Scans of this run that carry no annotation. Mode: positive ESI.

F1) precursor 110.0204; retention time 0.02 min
69.0453 3
72.9377 13
77.9994 47
87.0046 100
90.9481 6
96.0098 2
105.0037 4

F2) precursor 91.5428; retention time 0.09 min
56.9655 62
58.9615 89
71.0297 72
74.0605 22
80.0351 100
82.0144 94

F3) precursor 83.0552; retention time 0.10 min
53.0030 4
56.0502 100
57.1843 3
61.5843 3
64.7996 4
65.8390 3
72.5270 3

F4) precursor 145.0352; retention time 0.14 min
60.9872 11
62.9297 5
71.0498 2
75.0267 12
78.9976 16
93.0371 18
97.0081 33
99.0037 3
99.0445 5
104.0091 3
121.9664 8
122.0195 100

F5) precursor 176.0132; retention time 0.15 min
60.9871 5
63.0028 3
78.9976 34
81.0011 4
97.0081 100
106.9923 36
120.0238 3
125.0028 96
138.0342 4
148.0185 4
158.0029 24
166.0292 3
176.0135 15

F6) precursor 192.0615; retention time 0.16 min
56.9656 3
64.9279 3
68.9828 18
69.0707 3
82.0143 12
84.9603 2
86.9932 28
100.0248 39
105.0036 29
110.0089 9
118.0353 12
123.9646 8
128.0195 100
132.9033 4
146.0299 15
150.0775 2
151.0243 6
151.0356 3
169.0348 10
171.0317 2

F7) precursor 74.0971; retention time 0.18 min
50.9552 1
53.0030 2
56.0502 23
57.0342 8
57.0706 30
74.0971 100

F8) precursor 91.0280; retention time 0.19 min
56.9655 100
65.0392 4
68.0122 7
70.0132 3
74.0480 3
79.0185 4
82.0144 2

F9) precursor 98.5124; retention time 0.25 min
55.9350 3
56.0502 13
56.9655 3
57.0454 3
70.0659 4
71.0498 3
71.0610 3
72.9377 33
77.9993 53
81.0453 2
82.0294 3
87.0046 100
90.9481 17

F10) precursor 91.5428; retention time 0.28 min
56.9655 51
58.9615 88
71.0297 73
80.0349 70
82.0144 100

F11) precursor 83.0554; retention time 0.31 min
56.0502 100
56.1304 5
60.6447 5
60.7615 5
64.4997 4
67.0550 5
72.5302 5
76.3375 4

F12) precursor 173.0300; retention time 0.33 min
56.9655 4
60.9872 9
67.0549 4
72.9378 4
75.0267 3
78.9976 7
80.9933 9
81.0705 4
90.9037 15
93.0372 3
97.0081 14
99.0037 51
104.0089 4
109.1016 3
122.0195 100
131.9298 5
131.9745 6
131.9974 3
132.0037 17
149.9404 9
150.0143 90

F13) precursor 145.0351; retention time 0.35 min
60.9872 11
62.9297 6
71.0498 2
75.0267 12
78.9976 16
93.0371 21
97.0081 35
99.0037 3
99.0445 5
104.0091 2
121.9664 7
122.0195 100
127.0392 2

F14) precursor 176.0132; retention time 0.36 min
60.9871 5
63.0028 2
78.9976 36
81.0011 4
97.0081 100
106.9923 36
120.0239 4
125.0027 93
138.0342 5
148.0184 4
158.0029 21
166.0291 3
176.0134 13

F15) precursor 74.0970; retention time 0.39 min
53.0029 1
56.0502 23
57.0342 8
57.0706 29
74.0971 100

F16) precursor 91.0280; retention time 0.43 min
56.9655 100
58.9615 2
59.0070 3
65.0393 7
68.0123 8
74.0481 3
79.0185 3

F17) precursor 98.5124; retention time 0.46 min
55.9350 2
56.0502 10
56.9655 4
57.0454 4
70.0658 5
71.0498 2
71.0610 5
72.9377 34
77.9994 51
81.0454 2
87.0046 100
90.9481 15
94.8739 2

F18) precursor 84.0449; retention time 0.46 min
56.0502 21
67.0773 1
81.0694 1
84.0450 100

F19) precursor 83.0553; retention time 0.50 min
56.0502 100
57.6385 4
63.3229 4
66.5380 4
67.0548 4
70.5525 4
72.5302 4
72.5789 4
74.3180 3

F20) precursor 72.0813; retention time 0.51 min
53.0393 1
55.0185 1
55.0549 47
56.0502 1
57.0580 15
72.0814 100

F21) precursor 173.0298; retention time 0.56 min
56.9655 5
60.9871 7
67.0549 4
72.9378 5
78.9976 9
80.9933 7
81.0705 3
90.9037 17
93.0370 4
97.0081 16
99.0037 50
104.0090 4
109.1016 3
122.0195 100
131.9298 3
131.9744 5
132.0037 17
149.9403 9
149.9850 2
150.0143 78

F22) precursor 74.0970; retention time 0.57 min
53.0029 1
56.0502 25
57.0342 8
57.0706 26
74.0971 100

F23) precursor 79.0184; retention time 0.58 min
56.9655 100
58.5053 7
63.9984 8
67.5105 22
76.5158 5
79.0185 4
79.0218 11

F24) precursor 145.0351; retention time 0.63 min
60.9871 10
62.9297 6
75.0267 10
78.9976 16
93.0371 20
97.0081 35
99.0038 4
99.0445 4
104.0091 3
121.9663 7
122.0195 100

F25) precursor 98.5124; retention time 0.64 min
53.0393 2
54.0346 2
55.9351 3
56.0502 15
56.9654 6
70.0656 5
71.0608 3
72.0450 2
72.9377 38
77.9994 49
81.0453 3
82.0294 3
87.0046 100
90.9481 14
96.0097 3

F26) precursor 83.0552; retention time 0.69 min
55.1349 5
55.2301 5
56.0501 100
61.9835 5
62.4622 5
64.6927 5
66.2683 5
70.5196 6
75.8600 6
77.8294 5

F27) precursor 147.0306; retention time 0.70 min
55.0549 12
56.0582 17
56.9655 3
60.0451 3
60.9871 8
61.0113 9
62.0108 3
62.0147 2
64.9279 12
65.0062 5
78.9976 12
83.0690 7
88.0301 7
91.0547 5
95.0339 4
97.0080 26
99.0037 5
99.0638 6
101.0713 3
102.0457 6
107.0482 3
119.0857 3
120.0557 4
122.0194 6
123.9646 10
124.0150 100
142.0256 11
147.0307 4

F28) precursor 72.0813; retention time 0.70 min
53.0393 1
55.0185 1
55.0549 48
56.0501 1
57.0580 15
72.0814 100

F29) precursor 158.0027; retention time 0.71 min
56.9654 2
60.9871 5
78.9976 35
97.0081 100
106.9923 31
125.0027 90
158.0028 2

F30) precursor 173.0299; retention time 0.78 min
56.9655 5
60.9871 6
67.0549 4
72.9377 3
78.9976 8
80.9932 6
81.0705 3
90.9037 13
93.0371 5
97.0080 15
99.0037 45
104.0089 4
109.1015 4
122.0195 100
131.9299 3
131.9743 5
132.0036 17
149.9403 8
150.0142 75

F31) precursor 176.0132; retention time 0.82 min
60.9871 5
63.0028 2
78.9976 30
81.0010 3
97.0081 100
106.9924 33
120.0238 3
125.0027 88
138.0341 3
148.0185 4
158.0029 21
166.0291 2
176.0135 12

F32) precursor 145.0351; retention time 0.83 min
60.9871 11
62.9297 5
71.0497 2
75.0267 11
78.9976 16
93.0371 22
97.0081 34
99.0037 3
99.0445 7
104.0091 2
121.9663 7
122.0195 100

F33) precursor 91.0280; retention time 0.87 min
56.9655 100
59.0071 2
65.0393 6
68.0091 3
68.0122 7
70.0078 3
70.0131 2
79.0186 4

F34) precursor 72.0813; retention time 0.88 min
53.0393 1
55.0186 1
55.0549 48
56.0502 2
57.0580 16
72.0814 100

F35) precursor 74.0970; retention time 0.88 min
53.0030 1
56.0502 22
57.0342 8
57.0706 29
74.0971 100

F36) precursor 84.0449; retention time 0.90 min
56.0501 20
72.9838 1
84.0450 100

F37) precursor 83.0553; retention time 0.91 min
51.0006 6
56.0501 100
59.5301 7
61.6929 7
70.5120 6
71.6638 6

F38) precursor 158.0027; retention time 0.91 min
56.9655 2
60.9871 5
63.0028 2
78.9976 32
97.0080 100
106.9923 28
125.0027 88

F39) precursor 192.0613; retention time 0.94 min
56.9655 4
64.9278 2
68.9828 26
69.0705 5
71.9559 2
82.0143 14
86.9932 31
89.0720 2
100.0248 42
105.0037 33
105.9632 2
110.0091 11
118.0352 14
123.0140 5
123.9646 7
128.0195 100
128.1436 2
132.9028 4
146.0297 17
149.0751 2
151.0242 5
151.0351 5
169.0347 10
169.0393 3

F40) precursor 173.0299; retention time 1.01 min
56.9655 5
60.9871 8
67.0549 4
72.9377 4
78.9977 8
80.9933 6
81.0705 3
90.9037 17
93.0371 4
97.0081 16
99.0037 54
104.0091 4
109.1015 3
122.0195 100
131.9300 3
131.9743 5
132.0037 18
149.9405 9
149.9850 3
150.0143 91

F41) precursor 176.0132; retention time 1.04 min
56.9655 2
60.9871 7
63.0028 4
78.9976 38
81.0011 4
97.0081 97
106.9923 38
120.0239 3
125.0027 100
138.0341 4
148.0184 4
158.0029 24
166.0290 4
176.0134 14

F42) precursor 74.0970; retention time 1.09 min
53.0029 1
54.0430 1
56.0501 20
57.0341 7
57.0706 25
74.0970 100

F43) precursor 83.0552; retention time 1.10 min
51.2632 3
56.0501 100
66.0739 4
73.3359 3
77.8998 4

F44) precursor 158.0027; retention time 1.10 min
56.9655 2
60.9871 4
63.0028 2
78.9976 28
97.0080 100
106.9923 26
125.0027 84
158.0027 2

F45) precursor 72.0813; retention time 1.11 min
53.0393 1
55.0186 1
55.0549 43
56.0502 1
57.0580 16
72.0814 100

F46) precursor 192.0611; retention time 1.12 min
56.9655 3
68.9827 16
69.0705 7
78.9056 2
82.0143 11
86.9932 34
97.0702 2
100.0247 44
105.0036 37
105.9632 2
110.0090 12
118.0352 9
123.0141 5
123.9645 7
128.0194 100
128.1436 4
132.9028 5
138.0343 2
145.0078 2
146.0296 17
150.0777 2
151.0245 3
169.0349 14

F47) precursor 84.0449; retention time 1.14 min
56.0501 21
56.9579 1
66.0325 1
84.0450 100

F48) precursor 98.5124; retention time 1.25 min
54.0345 3
56.0502 12
56.9654 3
57.0454 3
70.0657 4
71.0609 2
72.9377 30
77.9993 40
81.0452 2
87.0046 100
90.9482 16

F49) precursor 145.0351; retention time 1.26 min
60.9871 10
62.9297 5
75.0267 13
78.9976 16
93.0371 23
97.0081 34
99.0037 3
99.0445 6
104.0091 3
121.9664 7
122.0195 100

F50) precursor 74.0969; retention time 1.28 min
53.0030 1
56.0502 24
57.0342 9
57.0706 28
74.0971 100

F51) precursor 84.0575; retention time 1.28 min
55.8968 1
56.0501 13
77.9787 1
84.0562 100

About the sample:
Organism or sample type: Arabidopsis thaliana
MS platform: Q Exactive
Run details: method: C18 reverse phase, positive ESI, Q Exactive; time: 1 h after wounding; material: leaves; genotype: sulfotransferase 2a mutant; treatment: wounding; extract: methanol-water (1:1); setting: ambient light
Dataset: Athaliana WT mutant 0-6h positive mode
Accession: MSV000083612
